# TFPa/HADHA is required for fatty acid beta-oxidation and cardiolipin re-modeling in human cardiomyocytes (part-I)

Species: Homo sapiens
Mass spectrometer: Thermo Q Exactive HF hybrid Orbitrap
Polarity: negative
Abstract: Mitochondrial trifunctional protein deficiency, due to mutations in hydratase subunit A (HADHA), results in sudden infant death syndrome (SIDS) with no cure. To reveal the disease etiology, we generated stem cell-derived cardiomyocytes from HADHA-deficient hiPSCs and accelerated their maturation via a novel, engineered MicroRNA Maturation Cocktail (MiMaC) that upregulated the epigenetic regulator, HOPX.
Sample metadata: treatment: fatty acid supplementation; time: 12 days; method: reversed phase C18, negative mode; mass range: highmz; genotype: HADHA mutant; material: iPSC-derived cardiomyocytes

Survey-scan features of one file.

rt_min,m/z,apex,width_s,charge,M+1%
5.25,1569.1692,3.5e4,3,-,-
5.25,1252.7986,3.1e4,3,-,-
5.25,1545.1391,2.9e4,2,-,-
5.25,1966.3944,2.8e4,3,1,119
5.25,1654.0878,2.8e4,2,2,138
5.25,1418.9940,2.7e4,4,-,-
5.25,1999.3453,2.5e4,2,-,-
5.25,1508.1981,2.2e4,2,-,-
5.26,1520.2194,8.7e4,3,1,71
5.26,1729.6979,4.7e4,2,-,-
5.26,1432.0189,4.5e4,3,-,-
5.26,1762.2540,3.9e4,2,2,147
5.26,1750.2513,3.6e4,2,-,-
5.26,1771.7290,3.5e4,2,2,176
5.26,1794.2564,3.2e4,2,-,-
5.26,1666.6112,2.6e4,2,2,146
5.27,1521.1295,1.3e5,3,1,121
5.27,1586.1940,1.2e5,2,1,66
5.27,1573.1956,1.2e5,4,-,-
5.27,1602.1183,1.0e5,1,-,-
5.27,1662.2072,9.7e4,3,1,105
5.27,1588.0889,8.7e4,3,1,113
5.27,1431.5133,8.2e4,2,-,-
5.27,1614.1027,7.5e4,3,1,113
5.27,1425.0242,7.2e4,6,1,53
5.27,1648.1652,6.0e4,4,-,-
5.27,1758.7233,5.6e4,3,2,165
5.27,1776.7650,3.7e4,2,-,-
5.27,1487.0617,3.5e4,2,-,-
5.27,1463.5073,3.4e4,2,-,-
5.27,1292.0505,3.2e4,2,-,-
5.27,1789.7558,2.7e4,3,-,-
5.27,1400.0133,2.7e4,5,-,-
5.27,1732.2247,2.4e4,2,2,218
5.27,1417.5047,2.1e4,2,2,147
5.27,1494.0246,9.1e4,3,1,113
5.27,1544.1307,8.0e4,3,-,-
5.27,1638.1796,7.4e4,2,1,91
5.27,1470.5086,5.9e4,2,2,147
5.27,1430.5119,4.7e4,2,-,-
